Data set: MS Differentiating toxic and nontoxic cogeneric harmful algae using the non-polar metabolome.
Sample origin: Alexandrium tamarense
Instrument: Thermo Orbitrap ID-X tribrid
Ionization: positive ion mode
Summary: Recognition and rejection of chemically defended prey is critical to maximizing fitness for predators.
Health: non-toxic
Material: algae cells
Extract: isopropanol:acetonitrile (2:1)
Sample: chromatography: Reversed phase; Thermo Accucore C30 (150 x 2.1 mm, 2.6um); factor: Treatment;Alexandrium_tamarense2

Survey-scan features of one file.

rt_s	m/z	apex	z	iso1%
429	948.786	3.1e6	1	75
429	684.614	2.7e6	1	47
429	824.677	2.3e6	1	44
429	1070.836	2.2e6	1	68
429	1018.864	1.6e6	1	78
429	748.645	1.5e6	1	50
429	1032.880	1.2e6	1	87
429	976.739	1.0e6	1	78
429	841.690	7.7e5	-	-
429	668.619	7.1e5	-	-
429	1519.169	6.8e5	1	98
430	1096.852	4.5e6	1	77
430	936.766	4.0e6	1	51
430	982.749	1.2e6	1	80
430	1730.339	1.1e6	1	89
430	934.777	1.1e6	-	-
430	962.781	8.7e5	1	56
430	1299.032	7.1e5	1	85
430	1857.396	6.9e5	1	100
430	1807.381	6.9e5	1	78
430	754.692	6.7e5	-	-
430	944.770	5.2e6	1	78
430	798.661	3.1e6	1	57
430	848.677	2.8e6	1	60
430	865.632	2.6e6	1	60
430	928.760	1.0e6	-	-
430	837.737	1.0e6	-	-
430	891.727	9.8e5	-	-
430	920.734	7.5e5	1	59
430	1113.878	6.7e5	1	100
430	868.739	6.6e5	-	-
430	1706.338	6.6e5	-	-
431	718.635	5.7e6	1	54
431	891.647	3.4e6	1	70
431	787.664	1.8e6	-	-
431	954.776	1.4e6	1	57
431	782.666	1.0e6	-	-
431	867.703	8.2e5	1	68
431	585.452	7.1e5	-	-
431	750.640	6.7e5	-	-
431	888.765	2.8e6	1	62
431	862.750	2.0e6	1	70
431	1457.110	7.6e5	-	-
431	846.682	6.7e5	1	46
432	942.755	1.1e6	-	-
432	1601.999	9.9e5	1	85
432	969.694	4.0e6	1	69
432	992.770	2.7e6	1	66
432	838.750	1.8e6	1	48
432	861.589	1.4e6	1	73
432	919.679	1.1e6	-	-
432	929.764	6.7e5	-	-
433	1048.833	4.2e6	1	82
433	984.802	2.5e6	1	67
433	998.817	1.8e6	1	67
433	1445.153	1.4e6	1	88
433	1419.138	1.3e6	1	92
433	587.467	7.7e5	1	59
433	868.760	7.5e5	-	-
433	864.765	7.4e5	-	-
433	790.671	7.4e5	1	62
433	945.831	7.3e5	-	-
433	1019.710	4.7e6	1	70
433	1098.849	4.6e6	1	77
433	1042.786	2.9e6	1	82
433	865.689	2.7e6	1	58
433	926.723	2.2e6	1	88
433	392.288	1.7e6	-	-
433	1229.346	1.7e6	1	101
434	992.849	3.3e6	1	69
434	913.769	2.4e6	-	-
434	834.698	6.3e5	-	-
435	843.648	3.0e6	1	76
435	866.723	2.4e6	-	-
435	1006.865	2.2e6	1	67
435	894.754	8.6e5	1	69
435	1835.412	8.3e5	1	97
435	922.786	5.8e6	1	78
435	786.701	3.4e6	1	51
435	800.716	1.9e6	1	69
435	775.664	1.1e6	-	-
435	944.828	7.7e5	-	-
435	1885.428	7.1e5	1	142
435	896.734	6.6e5	-	-
435	1715.324	6.4e5	-	-
436	893.663	5.7e6	1	79
436	850.692	4.5e6	1	54
436	916.739	4.2e6	1	77
436	867.648	3.0e6	1	72
436	1733.366	1.8e6	1	98
436	1759.382	1.5e6	1	92
436	1709.364	1.5e6	1	101
436	901.711	1.1e6	-	-
436	913.620	1.0e6	1	55
436	1683.350	8.9e5	1	94
436	760.622	7.3e5	-	-
436	943.631	6.8e5	1	43
436	964.797	6.7e5	-	-
436	173.449	1.1e6	-	-
436	744.651	1.1e6	1	73
436	920.828	8.9e5	1	71
437	938.781	5.1e6	1	74
437	836.734	5.0e6	1	55
437	1534.153	4.1e6	1	93
437	1076.862	2.0e6	1	80
437	906.812	1.6e6	1	62
437	774.661	1.5e6	-	-
437	970.843	1.0e6	1	71
437	921.529	8.9e5	1	47
437	730.614	8.6e5	1	55
437	1813.421	7.9e5	-	-
437	813.680	4.0e6	1	25
437	956.828	2.1e6	1	84
437	1146.942	1.8e6	1	64
437	930.812	1.5e6	1	82
437	882.755	1.4e6	1	47
437	832.739	1.2e6	1	45
437	870.755	1.2e6	1	59
437	856.739	1.1e6	1	79
437	919.758	9.5e5	-	-
437	1811.413	7.7e5	-	-
437	1863.439	7.2e5	1	65
437	846.755	7.0e5	1	62
437	798.697	6.8e5	1	33
437	902.722	6.6e5	-	-
438	1096.852	3.6e6	1	82
438	1018.786	1.8e6	1	73
438	1160.958	1.0e6	1	64
438	943.736	9.8e5	-	-
438	624.572	8.2e5	-	-
438	1084.852	7.7e5	-	-
438	369.352	7.5e5	-	-
438	816.687	6.5e5	-	-
438	1024.833	4.8e6	1	65
438	1074.848	4.4e6	1	77
438	995.710	3.7e6	1	76
438	945.694	2.8e6	1	87
438	968.770	1.9e6	1	73
438	817.690	1.0e6	1	36
438	864.766	8.7e5	1	59
438	880.761	8.6e5	1	60
438	1124.864	7.3e5	1	65
439	737.608	4.0e6	1	45
439	891.705	2.2e6	1	65
439	949.803	1.5e6	-	-
439	698.630	1.4e6	1	38
439	492.405	1.4e6	-	-
439	812.734	1.4e6	1	60
439	810.697	1.0e6	1	60
439	782.666	9.2e5	1	43
439	1110.848	8.8e5	1	80
439	962.781	7.9e5	1	69
439	1006.843	7.3e5	1	75
439	740.619	6.7e5	1	50
439	1402.968	3.6e6	1	97
439	784.703	1.7e6	1	57
439	720.650	1.7e6	1	53
439	952.739	1.2e6	1	75
439	810.718	1.1e6	1	55
440	871.823	1.2e6	1	78
440	889.769	1.0e6	1	81
440	613.483	7.1e5	-	-
440	1012.797	6.7e5	-	-
441	838.750	3.6e6	1	53
441	784.718	1.9e6	1	61
441	800.677	1.6e6	1	55
441	843.705	1.3e6	1	58
441	1303.364	1.3e6	1	104
441	885.839	1.0e6	1	57
441	1812.416	9.7e5	-	-
441	919.679	4.5e6	1	67
441	869.663	3.2e6	1	61
441	863.753	1.6e6	-	-
441	1327.063	1.4e6	1	82
441	1762.401	1.1e6	1	63
441	815.695	8.0e5	-	-
442	876.708	2.7e6	1	75
442	893.743	1.2e6	-	-
442	750.661	7.3e5	1	54
442	942.755	2.3e6	1	93
442	775.622	1.0e6	1	50
443	1447.169	4.8e6	1	80
443	793.632	2.6e6	1	45
443	1473.185	1.9e6	1	124
443	1421.153	1.4e6	1	106
443	882.776	9.3e5	1	56
443	1568.093	6.8e5	1	63
443	972.765	6.7e5	1	92
443	872.770	3.4e6	1	60
443	815.696	2.6e6	1	67
443	1066.786	1.9e6	1	72
443	724.645	6.6e5	1	52
444	1042.786	4.1e6	1	72
444	1036.833	2.3e6	1	73
444	971.710	1.3e6	1	75
444	846.718	1.1e6	1	51
444	845.663	3.6e6	1	52
444	978.755	2.4e6	1	64
444	888.766	2.0e6	-	-
444	994.777	1.7e6	1	30
